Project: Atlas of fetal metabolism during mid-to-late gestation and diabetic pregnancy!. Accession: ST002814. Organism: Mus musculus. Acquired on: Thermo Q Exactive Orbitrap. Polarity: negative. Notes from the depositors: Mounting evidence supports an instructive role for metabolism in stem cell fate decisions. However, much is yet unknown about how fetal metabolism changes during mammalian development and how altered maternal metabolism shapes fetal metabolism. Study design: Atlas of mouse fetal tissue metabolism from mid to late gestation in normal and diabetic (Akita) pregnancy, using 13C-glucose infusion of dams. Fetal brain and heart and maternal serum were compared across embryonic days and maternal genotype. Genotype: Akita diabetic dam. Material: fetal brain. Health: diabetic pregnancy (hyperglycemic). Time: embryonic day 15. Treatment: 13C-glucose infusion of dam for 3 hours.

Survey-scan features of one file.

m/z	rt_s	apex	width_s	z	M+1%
182.8965	1478	1.3e5	33	-	-
279.2324	1478	5.7e4	18	-	-
184.8926	1478	4.1e4	176	-	-
182.9384	1482	6.4e4	51	-	-
184.9531	1482	2.1e4	14	-	-
184.9518	1485	2.9e4	54	-	-
94.9696	1485	2.3e4	36	-	-
167.0524	1485	1.5e4	58	-	-
87.0437	1489	1.4e5	207	-	-
184.9335	1489	2.9e4	43	-	-
166.0300	1489	2.2e4	36	-	-
77.0130	1493	1.5e4	119	-	-
184.9667	1496	6.5e4	119	-	-
182.8990	1500	1.1e5	61	-	-
183.0304	1500	1.1e5	44	-	-
182.9906	1500	1.0e5	79	-	-
184.9878	1500	3.8e4	58	-	-
94.9552	1500	2.3e4	22	-	-
95.0045	1500	2.2e4	101	-	-
165.9977	1500	1.9e4	22	-	-
184.9510	1507	2.9e4	33	-	-
182.9335	1511	7.8e4	25	-	-
166.0766	1514	2.2e4	72	-	-
166.0603	1514	1.7e4	29	-	-
182.9940	1522	3.5e4	21	-	-
182.9364	1525	1.1e5	141	-	-
112.9595	1525	4.9e4	116	-	-
167.0524	1529	1.7e4	25	-	-
166.0599	1532	1.7e4	43	-	-
184.9333	1540	3.2e4	47	-	-
77.0130	1540	1.6e4	64	-	-
182.9548	1565	9.9e4	191	-	-
182.9461	1565	3.1e4	43	-	-
182.9811	1565	2.5e4	65	-	-
167.0524	1569	1.8e4	29	-	-
166.0605	1569	1.8e4	22	-	-
106.0396	1569	1.6e4	57	-	-
182.9345	1579	1.1e5	39	-	-
166.0455	1587	1.8e4	114	-	-
184.9859	1590	3.2e4	46	-	-
